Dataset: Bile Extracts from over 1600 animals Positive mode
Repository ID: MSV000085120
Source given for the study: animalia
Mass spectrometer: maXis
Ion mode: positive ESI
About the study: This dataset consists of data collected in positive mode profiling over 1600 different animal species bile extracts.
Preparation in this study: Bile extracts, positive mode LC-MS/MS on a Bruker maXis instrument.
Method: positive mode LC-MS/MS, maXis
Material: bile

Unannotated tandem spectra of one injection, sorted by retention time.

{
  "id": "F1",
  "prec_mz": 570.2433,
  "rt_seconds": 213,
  "mz": [148.008, 155.076, 184.073, 342.175, 348.065, 429.270, 444.131, 495.145, 498.201, 516.221, 534.187, 535.224, 550.221, 552.233, 553.229, 554.231, 568.242, 570.240],
  "intensity": [9, 7, 5, 5, 5, 5, 5, 7, 6, 7, 5, 5, 5, 16, 9, 4, 8, 100]
}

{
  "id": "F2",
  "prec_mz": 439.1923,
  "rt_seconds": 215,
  "mz": [141.073, 157.104, 167.089, 169.106, 184.074, 184.116, 185.114, 186.131, 195.083, 196.088, 202.127, 203.132, 268.175, 296.168, 297.170, 320.098, 355.133, 356.138],
  "intensity": [5, 5, 27, 5, 5, 59, 6, 12, 73, 15, 100, 12, 10, 56, 8, 19, 28, 5]
}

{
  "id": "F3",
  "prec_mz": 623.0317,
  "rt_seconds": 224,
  "mz": [269.937, 287.949, 289.946, 291.937, 331.954, 351.961, 353.955, 393.970, 413.977, 415.972, 455.989, 475.994, 477.989, 540.005, 541.012, 558.018, 559.023, 623.031],
  "intensity": [6, 5, 7, 5, 13, 8, 5, 24, 15, 13, 19, 21, 44, 100, 11, 34, 6, 92]
}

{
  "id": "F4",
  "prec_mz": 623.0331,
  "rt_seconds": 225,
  "mz": [289.944, 291.936, 331.953, 351.960, 353.953, 373.965, 393.971, 413.978, 415.974, 455.988, 457.982, 475.993, 477.990, 478.987, 540.007, 541.009, 558.019, 623.034],
  "intensity": [7, 5, 13, 10, 5, 5, 26, 16, 17, 23, 6, 21, 41, 5, 100, 11, 33, 93]
}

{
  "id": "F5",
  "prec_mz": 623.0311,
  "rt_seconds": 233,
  "mz": [287.950, 289.944, 291.940, 331.954, 351.960, 353.957, 393.970, 413.978, 415.972, 455.987, 457.984, 475.995, 477.990, 478.987, 540.006, 541.008, 558.018, 623.032],
  "intensity": [6, 7, 5, 12, 9, 4, 22, 14, 15, 19, 7, 24, 39, 5, 100, 13, 32, 98]
}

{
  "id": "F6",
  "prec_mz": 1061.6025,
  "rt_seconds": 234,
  "mz": [156.034, 337.251, 462.265, 463.271, 480.276, 481.280, 492.276, 493.280, 494.278, 498.288, 510.287, 511.290, 512.291, 516.294, 528.298, 529.300, 546.308, 547.311],
  "intensity": [6, 16, 34, 11, 17, 6, 100, 31, 9, 11, 42, 15, 4, 5, 29, 8, 23, 7]
}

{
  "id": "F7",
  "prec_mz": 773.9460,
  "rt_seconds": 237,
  "mz": [319.242, 337.251, 338.254, 462.266, 463.269, 464.268, 480.276, 481.280, 482.277, 498.287, 499.290, 500.288, 516.297, 517.302],
  "intensity": [3, 15, 4, 100, 30, 8, 42, 13, 4, 28, 9, 3, 11, 4]
}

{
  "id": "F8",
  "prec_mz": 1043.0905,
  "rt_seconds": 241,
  "mz": [462.267, 463.270, 464.263, 480.277, 481.281, 482.280, 498.288, 499.291, 500.289, 516.298, 517.308, 520.267, 538.279, 539.284, 540.282, 1031.596, 1032.604, 1033.600],
  "intensity": [66, 21, 5, 60, 16, 5, 68, 25, 7, 38, 14, 7, 100, 31, 10, 38, 22, 10]
}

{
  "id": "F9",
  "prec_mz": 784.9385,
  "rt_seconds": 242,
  "mz": [337.251, 338.253, 413.267, 462.266, 463.269, 464.266, 480.274, 481.276, 482.271, 498.288, 499.288, 502.253, 516.290, 520.271, 521.273, 538.279, 539.282, 540.283],
  "intensity": [15, 4, 7, 89, 31, 7, 33, 10, 4, 20, 6, 12, 5, 25, 6, 100, 28, 8]
}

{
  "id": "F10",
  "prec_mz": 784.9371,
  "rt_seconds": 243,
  "mz": [337.252, 338.254, 413.263, 462.265, 463.268, 464.263, 480.277, 481.278, 484.252, 498.285, 499.286, 502.260, 516.300, 520.268, 521.268, 538.280, 539.284, 540.282],
  "intensity": [15, 5, 9, 98, 28, 10, 34, 10, 5, 20, 6, 9, 6, 22, 6, 100, 31, 9]
}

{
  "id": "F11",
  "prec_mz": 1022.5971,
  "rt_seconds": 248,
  "mz": [337.245, 462.269, 463.268, 464.270, 465.277, 480.277, 481.286, 482.289, 498.288, 499.288, 500.288, 516.300, 517.302, 518.295, 1013.590, 1014.570, 1014.607, 1015.605],
  "intensity": [6, 91, 28, 10, 4, 93, 26, 10, 100, 31, 10, 58, 16, 5, 19, 9, 10, 5]
}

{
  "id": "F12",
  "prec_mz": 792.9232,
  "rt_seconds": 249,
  "mz": [337.252, 338.254, 462.267, 463.268, 464.268, 465.272, 480.279, 481.278, 498.292, 499.297, 500.217, 516.304, 518.226, 520.276, 538.283, 539.280, 554.237, 560.260],
  "intensity": [16, 10, 100, 29, 7, 4, 32, 11, 18, 6, 8, 5, 5, 4, 25, 4, 5, 5]
}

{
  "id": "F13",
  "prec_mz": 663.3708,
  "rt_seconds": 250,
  "mz": [167.089, 169.106, 184.117, 186.132, 198.150, 202.126, 212.113, 230.122, 248.131, 249.136, 250.127, 270.188, 271.189, 296.167, 297.168, 314.180, 332.188, 333.194],
  "intensity": [3, 16, 13, 8, 5, 19, 2, 2, 100, 13, 5, 16, 2, 16, 3, 2, 17, 3]
}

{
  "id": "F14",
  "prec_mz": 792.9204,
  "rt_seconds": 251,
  "mz": [319.236, 337.252, 338.252, 462.266, 463.268, 464.263, 480.276, 481.278, 498.286, 499.288, 500.213, 516.298, 518.226, 520.270, 538.278, 539.286, 554.258, 560.258],
  "intensity": [4, 18, 5, 100, 26, 7, 31, 10, 17, 4, 8, 5, 5, 6, 23, 6, 5, 4]
}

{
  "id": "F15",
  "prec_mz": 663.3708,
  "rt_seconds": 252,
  "mz": [169.105, 184.117, 186.106, 186.129, 198.157, 202.127, 203.131, 204.120, 230.121, 248.072, 248.132, 249.136, 250.132, 270.191, 271.191, 296.169, 332.188, 334.189],
  "intensity": [17, 10, 3, 8, 6, 29, 4, 3, 3, 3, 100, 14, 4, 11, 4, 8, 17, 3]
}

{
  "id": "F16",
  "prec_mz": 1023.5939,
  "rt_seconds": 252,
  "mz": [462.265, 463.272, 464.262, 480.275, 481.278, 482.281, 483.285, 498.287, 499.291, 500.284, 516.300, 517.301, 518.286, 1013.585, 1014.531, 1014.580, 1014.620, 1015.597],
  "intensity": [100, 36, 9, 77, 32, 6, 7, 99, 28, 11, 60, 21, 6, 14, 6, 8, 7, 9]
}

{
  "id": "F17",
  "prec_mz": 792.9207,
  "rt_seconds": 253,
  "mz": [337.251, 338.254, 462.265, 463.272, 464.269, 480.278, 481.275, 498.282, 499.291, 500.215, 516.296, 518.233, 520.266, 538.279, 539.273, 540.283, 554.257, 560.258],
  "intensity": [21, 6, 100, 36, 9, 35, 10, 14, 7, 10, 6, 4, 7, 37, 9, 4, 5, 8]
}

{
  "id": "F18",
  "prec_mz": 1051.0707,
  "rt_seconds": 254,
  "mz": [462.265, 463.268, 480.277, 481.281, 482.283, 498.287, 499.291, 500.283, 516.296, 517.306, 520.273, 538.281, 539.285, 540.286, 1031.589, 1032.604, 1033.531, 1033.588],
  "intensity": [59, 16, 41, 16, 5, 55, 20, 6, 30, 10, 9, 100, 26, 6, 23, 14, 8, 6]
}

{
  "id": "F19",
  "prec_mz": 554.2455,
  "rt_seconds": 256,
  "mz": [148.010, 184.065, 185.074, 335.233, 395.244, 484.247, 500.221, 501.172, 501.223, 516.193, 518.222, 519.222, 520.220, 536.240, 536.329, 537.239, 538.251, 554.245],
  "intensity": [2, 4, 1, 1, 1, 1, 2, 1, 1, 1, 5, 2, 1, 12, 1, 4, 2, 100]
}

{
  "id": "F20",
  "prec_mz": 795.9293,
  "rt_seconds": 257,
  "mz": [337.252, 338.257, 413.260, 462.266, 463.269, 464.268, 480.281, 481.290, 498.281, 500.213, 502.246, 520.271, 538.213, 538.281, 539.280, 540.268, 560.266, 561.271],
  "intensity": [22, 8, 8, 100, 32, 12, 34, 10, 15, 12, 8, 22, 13, 77, 29, 9, 25, 8]
}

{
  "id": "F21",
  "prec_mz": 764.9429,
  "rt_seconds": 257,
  "mz": [208.066, 227.139, 319.239, 337.255, 338.226, 338.258, 462.268, 463.269, 464.269, 480.277, 481.236, 481.281, 482.272, 498.210, 498.286, 499.288, 516.306, 518.251],
  "intensity": [2, 4, 6, 18, 3, 8, 100, 30, 13, 44, 3, 9, 3, 3, 25, 9, 8, 3]
}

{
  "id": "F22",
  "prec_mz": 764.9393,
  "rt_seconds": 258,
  "mz": [319.210, 332.188, 337.251, 338.259, 462.152, 462.270, 463.170, 463.267, 464.267, 478.260, 480.278, 481.277, 498.215, 498.285, 499.290, 500.273, 516.296, 517.308],
  "intensity": [3, 4, 20, 8, 4, 100, 3, 29, 11, 4, 44, 20, 4, 23, 9, 3, 9, 4]
}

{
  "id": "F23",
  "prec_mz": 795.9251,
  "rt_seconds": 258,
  "mz": [319.249, 337.253, 413.266, 462.264, 463.269, 464.270, 480.278, 481.262, 498.296, 500.208, 506.292, 516.282, 520.270, 521.267, 538.279, 539.282, 542.306, 560.264],
  "intensity": [9, 18, 9, 100, 45, 10, 30, 13, 22, 9, 34, 10, 34, 10, 82, 34, 8, 30]
}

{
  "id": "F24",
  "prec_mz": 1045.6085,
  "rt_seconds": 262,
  "mz": [156.033, 337.250, 338.255, 462.266, 463.268, 464.268, 480.278, 481.280, 482.282, 494.291, 495.297, 496.290, 498.286, 499.290, 512.302, 513.307, 516.298, 530.313],
  "intensity": [4, 11, 4, 86, 27, 7, 37, 12, 3, 100, 31, 7, 22, 7, 22, 8, 8, 10]
}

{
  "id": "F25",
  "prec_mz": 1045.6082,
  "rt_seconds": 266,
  "mz": [156.034, 339.267, 460.251, 462.267, 463.269, 464.279, 465.286, 480.276, 482.291, 494.292, 495.295, 496.290, 497.285, 498.286, 512.301, 513.307, 530.314, 531.318],
  "intensity": [3, 2, 6, 22, 7, 14, 4, 10, 3, 100, 30, 9, 2, 5, 24, 7, 14, 3]
}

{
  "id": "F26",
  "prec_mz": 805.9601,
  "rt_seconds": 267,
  "mz": [339.277, 464.282, 465.269, 482.297, 494.181, 494.289, 495.298, 496.294, 497.284, 512.311, 513.318, 516.282, 517.260, 522.297, 534.232, 534.289, 552.296, 553.302],
  "intensity": [9, 27, 9, 12, 9, 100, 39, 12, 10, 21, 13, 22, 10, 11, 11, 32, 76, 28]
}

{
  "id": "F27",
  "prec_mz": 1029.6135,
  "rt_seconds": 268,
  "mz": [156.033, 335.237, 339.268, 460.250, 461.254, 462.263, 464.281, 465.285, 466.282, 478.258, 482.292, 494.292, 495.297, 496.290, 512.304, 513.306, 522.285, 530.312],
  "intensity": [5, 5, 4, 21, 6, 12, 64, 20, 6, 4, 11, 100, 33, 10, 17, 6, 6, 8]
}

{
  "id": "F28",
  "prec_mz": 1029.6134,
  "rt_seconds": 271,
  "mz": [156.032, 339.262, 460.250, 464.281, 465.285, 466.283, 482.294, 483.293, 494.292, 495.296, 496.291, 512.304, 513.305, 522.287, 523.292, 530.315, 531.316, 552.303],
  "intensity": [5, 4, 5, 52, 16, 5, 8, 3, 100, 31, 11, 19, 6, 7, 3, 8, 3, 3]
}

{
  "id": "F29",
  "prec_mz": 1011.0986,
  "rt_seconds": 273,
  "mz": [462.267, 464.282, 465.285, 466.282, 480.277, 482.293, 483.293, 494.293, 498.286, 500.302, 504.274, 512.304, 522.285, 523.289, 524.286, 530.312, 999.610, 1000.609],
  "intensity": [10, 100, 29, 9, 8, 45, 12, 13, 9, 18, 7, 7, 68, 21, 7, 6, 9, 7]
}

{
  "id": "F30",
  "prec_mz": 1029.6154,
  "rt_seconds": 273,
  "mz": [156.034, 339.266, 460.248, 462.271, 464.282, 465.284, 466.283, 482.295, 483.288, 494.293, 495.297, 496.292, 504.267, 512.303, 513.310, 522.285, 530.313, 552.296],
  "intensity": [5, 4, 5, 3, 53, 16, 5, 6, 3, 100, 29, 7, 2, 18, 5, 6, 8, 3]
}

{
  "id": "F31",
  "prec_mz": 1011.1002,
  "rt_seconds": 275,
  "mz": [462.266, 464.281, 465.285, 466.283, 480.276, 482.292, 483.296, 494.289, 498.287, 500.302, 504.273, 512.303, 516.296, 522.285, 523.290, 524.288, 999.605, 1000.603],
  "intensity": [11, 100, 30, 8, 9, 43, 13, 9, 9, 17, 6, 6, 6, 75, 20, 6, 10, 6]
}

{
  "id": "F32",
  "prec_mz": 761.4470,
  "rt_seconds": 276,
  "mz": [148.006, 339.267, 462.263, 464.282, 465.286, 466.285, 482.293, 483.299, 486.265, 487.267, 488.260, 494.294, 500.303, 504.275, 505.277, 522.285, 523.290, 524.290],
  "intensity": [4, 3, 4, 100, 31, 12, 15, 4, 21, 6, 2, 3, 3, 27, 8, 59, 16, 5]
}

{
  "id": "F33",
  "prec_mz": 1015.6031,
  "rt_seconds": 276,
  "mz": [462.267, 463.269, 464.281, 465.284, 466.283, 480.277, 482.291, 483.299, 486.267, 494.291, 495.296, 498.284, 500.299, 504.276, 512.304, 522.286, 523.292, 524.288],
  "intensity": [33, 10, 100, 32, 12, 13, 16, 6, 5, 20, 5, 7, 4, 7, 4, 23, 9, 4]
}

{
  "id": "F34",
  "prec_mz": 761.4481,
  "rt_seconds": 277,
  "mz": [148.007, 339.267, 462.269, 463.274, 464.280, 465.286, 466.281, 482.291, 483.294, 486.264, 487.263, 488.262, 500.305, 504.275, 505.281, 522.285, 523.289, 524.285],
  "intensity": [3, 4, 5, 2, 100, 26, 9, 13, 4, 25, 7, 2, 3, 24, 6, 52, 15, 5]
}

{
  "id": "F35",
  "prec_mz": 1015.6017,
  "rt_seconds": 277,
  "mz": [337.254, 462.266, 463.267, 464.281, 465.284, 466.285, 480.277, 482.291, 483.294, 486.266, 494.293, 495.295, 498.286, 500.299, 504.276, 512.304, 522.285, 523.290],
  "intensity": [4, 31, 8, 100, 32, 10, 15, 16, 5, 5, 16, 5, 8, 4, 8, 4, 20, 8]
}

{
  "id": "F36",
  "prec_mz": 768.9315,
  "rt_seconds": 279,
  "mz": [201.164, 339.270, 462.272, 463.268, 464.282, 465.287, 466.283, 482.296, 486.266, 487.272, 502.226, 504.272, 505.282, 522.287, 523.286, 524.289, 538.283, 544.271],
  "intensity": [4, 5, 6, 3, 100, 27, 8, 7, 14, 4, 5, 14, 5, 46, 9, 4, 5, 4]
}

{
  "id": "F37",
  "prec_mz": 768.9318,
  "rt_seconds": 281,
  "mz": [339.270, 462.265, 463.266, 464.281, 465.285, 466.276, 482.294, 483.290, 486.263, 487.258, 502.225, 504.273, 505.264, 508.316, 522.284, 523.283, 538.284, 544.273],
  "intensity": [7, 9, 4, 100, 31, 10, 13, 4, 21, 3, 4, 18, 4, 5, 45, 11, 9, 5]
}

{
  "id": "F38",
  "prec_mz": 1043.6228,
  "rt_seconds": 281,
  "mz": [170.049, 339.271, 464.281, 465.289, 466.278, 482.293, 486.265, 504.272, 508.308, 509.312, 510.312, 522.287, 523.289, 526.320, 527.324, 544.277, 544.331, 545.275],
  "intensity": [11, 4, 33, 9, 4, 4, 4, 5, 100, 33, 10, 10, 4, 19, 6, 10, 10, 3]
}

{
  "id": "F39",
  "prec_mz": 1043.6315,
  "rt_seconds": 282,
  "mz": [170.049, 339.265, 464.282, 465.287, 466.276, 482.295, 490.300, 504.272, 508.309, 509.310, 510.309, 522.286, 523.290, 526.319, 527.320, 544.270, 544.332, 566.311],
  "intensity": [9, 5, 29, 8, 3, 4, 3, 3, 100, 32, 9, 12, 3, 20, 6, 7, 9, 4]
}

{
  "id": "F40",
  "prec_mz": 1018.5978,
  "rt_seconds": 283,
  "mz": [462.264, 463.272, 464.282, 465.284, 466.282, 480.276, 481.285, 482.293, 483.294, 484.290, 498.289, 499.290, 500.303, 501.305, 508.306, 516.299, 522.287, 523.285],
  "intensity": [19, 6, 100, 30, 9, 17, 5, 49, 14, 5, 14, 4, 31, 9, 10, 8, 27, 5]
}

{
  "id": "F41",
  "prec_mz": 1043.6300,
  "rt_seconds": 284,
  "mz": [170.049, 339.268, 462.265, 464.282, 465.285, 466.286, 482.290, 490.296, 500.301, 508.308, 509.312, 510.309, 522.283, 526.320, 527.321, 528.326, 544.328, 545.335],
  "intensity": [9, 5, 2, 28, 9, 2, 5, 2, 3, 100, 33, 8, 3, 22, 7, 2, 8, 3]
}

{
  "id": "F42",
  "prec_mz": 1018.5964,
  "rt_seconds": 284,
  "mz": [337.251, 339.269, 462.268, 463.266, 464.280, 465.286, 466.288, 480.277, 481.280, 482.296, 483.293, 486.265, 498.286, 500.305, 501.308, 504.276, 508.290, 522.285],
  "intensity": [7, 6, 30, 10, 100, 39, 10, 7, 5, 18, 9, 6, 6, 17, 5, 5, 5, 17]
}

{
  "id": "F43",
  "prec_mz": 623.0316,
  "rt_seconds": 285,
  "mz": [269.938, 289.944, 331.953, 333.948, 351.962, 353.954, 393.971, 413.976, 415.970, 455.988, 457.981, 475.992, 477.989, 478.986, 540.007, 541.010, 558.017, 623.032],
  "intensity": [4, 9, 11, 5, 8, 5, 22, 15, 13, 20, 7, 23, 42, 6, 99, 10, 33, 100]
}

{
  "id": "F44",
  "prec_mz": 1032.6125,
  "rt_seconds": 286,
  "mz": [339.269, 399.326, 400.331, 417.335, 418.341, 464.282, 465.285, 466.282, 482.291, 483.295, 484.294, 497.294, 500.303, 501.305],
  "intensity": [2, 6, 2, 10, 3, 100, 33, 8, 21, 6, 2, 3, 17, 4]
}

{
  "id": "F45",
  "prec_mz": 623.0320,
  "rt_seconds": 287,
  "mz": [287.950, 289.944, 331.953, 351.959, 373.963, 393.970, 413.977, 415.971, 455.986, 457.984, 475.993, 477.989, 478.981, 540.006, 541.010, 558.016, 559.021, 623.032],
  "intensity": [4, 7, 11, 8, 5, 20, 14, 15, 19, 6, 23, 39, 5, 100, 13, 33, 4, 98]
}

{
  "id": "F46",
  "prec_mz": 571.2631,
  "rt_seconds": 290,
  "mz": [138.019, 161.137, 175.150, 184.079, 198.043, 199.043, 201.169, 215.179, 339.263, 374.157, 473.284, 475.332, 476.275, 535.239, 536.301, 553.250, 554.271, 571.260],
  "intensity": [4, 3, 2, 3, 19, 2, 5, 3, 3, 3, 3, 3, 3, 5, 8, 12, 3, 100]
}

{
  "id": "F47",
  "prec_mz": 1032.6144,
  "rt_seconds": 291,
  "mz": [399.322, 400.322, 417.338, 462.267, 464.282, 465.283, 466.281, 475.342, 479.285, 480.283, 482.288, 483.285, 494.294, 497.293, 498.295, 500.304, 501.305, 502.293],
  "intensity": [11, 3, 6, 4, 100, 22, 10, 4, 4, 4, 16, 4, 3, 7, 3, 8, 3, 3]
}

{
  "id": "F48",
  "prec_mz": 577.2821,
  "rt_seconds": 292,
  "mz": [142.941, 148.004, 184.073, 399.312, 462.284, 475.355, 504.299, 526.296, 527.305, 538.189, 538.251, 542.260, 544.263, 556.255, 574.285, 575.209, 575.260, 577.278],
  "intensity": [21, 4, 2, 2, 3, 3, 2, 2, 2, 3, 5, 2, 2, 2, 6, 2, 8, 100]
}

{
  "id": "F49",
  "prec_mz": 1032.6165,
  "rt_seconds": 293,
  "mz": [208.056, 399.306, 417.331, 462.264, 463.268, 464.137, 464.281, 465.286, 466.277, 475.340, 479.281, 480.292, 482.290, 483.292, 494.284, 497.290, 498.289, 500.291],
  "intensity": [5, 7, 5, 16, 5, 4, 100, 42, 7, 6, 9, 6, 16, 6, 4, 5, 6, 5]
}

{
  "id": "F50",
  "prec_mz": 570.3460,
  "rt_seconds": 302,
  "mz": [104.109, 159.117, 184.073, 185.082, 213.162, 225.166, 253.197, 254.191, 255.211, 281.224, 335.265, 363.304, 391.295, 516.317, 517.323, 536.336, 568.253, 568.357],
  "intensity": [16, 4, 100, 6, 5, 4, 25, 4, 9, 4, 8, 6, 4, 12, 4, 5, 4, 10]
}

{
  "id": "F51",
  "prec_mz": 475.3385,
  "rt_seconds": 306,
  "mz": [97.034, 120.069, 133.103, 173.134, 177.128, 187.101, 227.186, 412.268, 413.267, 414.298, 415.269, 415.302, 430.256, 431.275, 448.253, 472.301, 473.323, 475.333],
  "intensity": [5, 5, 4, 5, 7, 5, 7, 5, 5, 39, 9, 17, 11, 11, 9, 7, 14, 100]
}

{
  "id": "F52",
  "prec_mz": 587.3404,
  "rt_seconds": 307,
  "mz": [142.938, 169.015, 184.075, 203.176, 229.160, 292.156, 339.272, 407.269, 411.308, 412.301, 413.305, 459.265, 531.272, 532.272, 554.229, 567.258, 585.189, 585.278],
  "intensity": [16, 8, 41, 7, 13, 7, 9, 21, 65, 19, 9, 7, 54, 8, 9, 22, 15, 100]
}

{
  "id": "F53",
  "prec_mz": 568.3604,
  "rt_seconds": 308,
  "mz": [104.109, 125.002, 156.034, 184.074, 185.077, 201.162, 215.179, 238.072, 339.265, 453.332, 454.335, 471.343, 472.349, 489.354, 490.359, 494.294, 536.335, 568.360],
  "intensity": [13, 4, 10, 100, 6, 2, 4, 3, 4, 30, 10, 55, 13, 18, 7, 6, 9, 9]
}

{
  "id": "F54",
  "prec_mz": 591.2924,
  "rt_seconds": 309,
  "mz": [104.111, 142.940, 156.031, 160.007, 178.016, 184.072, 238.076, 407.279, 471.343, 494.291, 498.269, 516.275, 531.267, 532.274, 534.283, 558.279, 576.295, 591.296],
  "intensity": [8, 13, 4, 12, 100, 5, 4, 10, 4, 5, 12, 35, 25, 5, 4, 12, 18, 81]
}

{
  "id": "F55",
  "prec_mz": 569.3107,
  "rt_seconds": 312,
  "mz": [104.109, 156.035, 184.074, 201.163, 238.075, 339.256, 437.254, 437.304, 453.329, 455.311, 456.316, 457.308, 471.348, 487.265, 487.342, 488.337, 489.341, 494.292],
  "intensity": [11, 18, 44, 9, 6, 6, 6, 21, 20, 100, 30, 8, 24, 10, 99, 26, 10, 10]
}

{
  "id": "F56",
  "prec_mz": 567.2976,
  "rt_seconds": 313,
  "mz": [104.106, 145.069, 184.075, 185.082, 437.301, 438.310, 453.319, 454.339, 455.205, 455.313, 456.315, 457.299, 469.340, 471.341, 472.345, 487.339, 488.347, 489.347],
  "intensity": [6, 6, 56, 7, 22, 7, 9, 6, 5, 100, 34, 9, 9, 11, 6, 86, 27, 6]
}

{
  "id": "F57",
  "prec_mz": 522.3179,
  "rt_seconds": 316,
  "mz": [104.111, 126.016, 148.006, 184.036, 184.075, 187.145, 201.168, 215.174, 227.168, 239.193, 248.091, 255.206, 281.216, 361.253, 486.259, 487.228, 487.267, 504.291],
  "intensity": [28, 10, 49, 10, 100, 7, 8, 8, 8, 9, 14, 8, 7, 7, 55, 7, 16, 19]
}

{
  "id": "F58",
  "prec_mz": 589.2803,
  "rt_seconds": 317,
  "mz": [104.111, 108.095, 142.936, 184.071, 196.121, 223.158, 273.083, 289.175, 351.249, 379.296, 411.309, 412.265, 412.300, 413.316, 531.243, 587.258, 587.353, 589.281],
  "intensity": [8, 5, 6, 15, 6, 6, 7, 6, 7, 6, 76, 12, 19, 9, 6, 13, 19, 100]
}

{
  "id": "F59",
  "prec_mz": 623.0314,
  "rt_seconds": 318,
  "mz": [125.992, 269.936, 289.943, 331.952, 333.949, 351.959, 353.957, 393.971, 413.976, 415.970, 455.990, 457.978, 475.990, 477.986, 540.005, 541.011, 558.016, 623.035],
  "intensity": [6, 6, 8, 14, 5, 8, 7, 25, 12, 15, 18, 7, 22, 44, 100, 12, 36, 85]
}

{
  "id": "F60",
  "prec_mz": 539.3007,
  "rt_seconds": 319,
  "mz": [126.023, 147.118, 161.134, 175.150, 177.128, 184.072, 185.131, 201.164, 208.068, 215.179, 321.254, 339.268, 441.332, 442.339, 457.325, 459.342, 460.346, 464.282],
  "intensity": [31, 11, 14, 15, 13, 32, 11, 45, 21, 34, 22, 28, 61, 13, 11, 100, 30, 65]
}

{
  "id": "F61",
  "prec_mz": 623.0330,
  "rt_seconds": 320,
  "mz": [289.939, 290.929, 291.941, 331.955, 351.960, 393.969, 395.967, 413.974, 415.974, 455.987, 457.985, 475.996, 477.989, 540.006, 541.011, 558.017, 559.020, 623.034],
  "intensity": [6, 5, 4, 11, 7, 21, 5, 17, 15, 17, 8, 22, 42, 100, 10, 32, 5, 93]
}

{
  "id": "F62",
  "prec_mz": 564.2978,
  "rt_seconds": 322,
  "mz": [142.941, 148.005, 150.004, 184.072, 361.256, 439.247, 439.287, 455.308, 486.260, 487.262, 526.242, 526.294, 527.314, 528.305, 540.243, 546.280, 561.282, 562.284],
  "intensity": [23, 100, 7, 37, 8, 8, 13, 7, 50, 16, 9, 26, 9, 14, 6, 8, 45, 36]
}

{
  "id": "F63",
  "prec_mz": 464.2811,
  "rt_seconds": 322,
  "mz": [104.111, 107.089, 126.024, 133.108, 145.105, 157.107, 159.116, 175.148, 184.074, 185.131, 187.151, 201.136, 201.167, 208.068, 213.159, 215.181, 278.148, 382.196],
  "intensity": [9, 19, 40, 10, 16, 8, 12, 9, 100, 8, 13, 9, 21, 8, 16, 11, 9, 9]
}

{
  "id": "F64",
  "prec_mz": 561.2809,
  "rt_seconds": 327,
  "mz": [126.017, 142.940, 144.934, 148.004, 160.949, 184.073, 262.884, 441.337, 486.261, 528.299, 561.280],
  "intensity": [2, 100, 5, 9, 4, 8, 2, 10, 4, 6, 24]
}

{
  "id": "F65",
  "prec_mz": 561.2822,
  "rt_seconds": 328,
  "mz": [135.123, 140.067, 142.939, 144.913, 144.933, 148.002, 160.943, 160.956, 184.070, 201.169, 213.144, 309.263, 441.322, 442.342, 486.238, 528.317, 559.263, 561.279],
  "intensity": [2, 2, 100, 2, 8, 6, 2, 2, 9, 3, 2, 2, 6, 3, 3, 5, 3, 30]
}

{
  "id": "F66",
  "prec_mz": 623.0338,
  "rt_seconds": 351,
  "mz": [125.993, 184.073, 289.945, 331.956, 351.962, 353.953, 393.970, 413.978, 415.969, 455.985, 457.979, 475.993, 477.991, 478.970, 540.007, 541.010, 558.013, 623.033],
  "intensity": [5, 8, 6, 11, 7, 6, 21, 15, 13, 18, 6, 26, 40, 5, 100, 11, 32, 97]
}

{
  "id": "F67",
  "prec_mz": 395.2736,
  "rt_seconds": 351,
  "mz": [104.101, 109.106, 159.120, 170.112, 184.045, 184.073, 187.117, 197.130, 214.155, 309.162, 362.227, 393.217, 393.268, 395.271],
  "intensity": [4, 5, 4, 3, 4, 16, 5, 4, 4, 4, 4, 4, 8, 100]
}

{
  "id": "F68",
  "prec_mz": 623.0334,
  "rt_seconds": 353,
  "mz": [184.073, 289.941, 291.937, 331.955, 351.959, 353.955, 393.970, 413.980, 415.971, 455.985, 457.981, 475.990, 477.990, 478.981, 540.006, 541.008, 558.016, 623.031],
  "intensity": [34, 12, 8, 9, 9, 6, 27, 17, 14, 18, 9, 23, 45, 8, 100, 17, 32, 97]
}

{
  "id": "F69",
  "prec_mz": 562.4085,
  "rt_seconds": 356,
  "mz": [184.075, 199.146, 213.162, 215.181, 227.182, 241.193, 253.196, 254.195, 255.210, 309.259, 365.318, 366.324, 383.328, 424.354, 425.359, 442.366, 443.373, 560.264],
  "intensity": [9, 10, 16, 11, 16, 14, 26, 10, 22, 10, 100, 29, 13, 80, 19, 15, 13, 11]
}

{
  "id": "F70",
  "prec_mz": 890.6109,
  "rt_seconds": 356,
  "mz": [104.109, 105.110, 146.980, 184.069, 313.271, 425.282, 426.289, 459.243, 460.245, 461.251, 518.320, 519.258, 519.328, 520.267, 520.329],
  "intensity": [31, 3, 3, 12, 2, 2, 2, 61, 16, 2, 100, 4, 24, 2, 7]
}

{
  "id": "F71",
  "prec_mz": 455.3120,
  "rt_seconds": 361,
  "mz": [95.088, 104.102, 109.100, 120.009, 179.110, 184.077, 211.163, 349.227, 353.091, 452.286, 452.350, 453.287, 453.326, 455.309],
  "intensity": [5, 6, 7, 6, 5, 29, 6, 6, 5, 9, 12, 6, 7, 100]
}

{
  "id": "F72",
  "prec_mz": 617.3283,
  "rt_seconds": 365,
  "mz": [184.070, 441.296, 442.300, 443.311, 477.993, 540.014, 617.330],
  "intensity": [2, 100, 32, 3, 3, 4, 19]
}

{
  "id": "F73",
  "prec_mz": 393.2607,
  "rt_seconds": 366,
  "mz": [126.017, 149.092, 184.071, 313.261, 393.260],
  "intensity": [6, 5, 16, 5, 100]
}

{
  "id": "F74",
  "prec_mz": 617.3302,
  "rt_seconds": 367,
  "mz": [184.076, 441.295, 442.213, 442.298, 443.303, 444.309, 476.000, 540.008, 617.333],
  "intensity": [5, 100, 3, 31, 6, 2, 5, 5, 19]
}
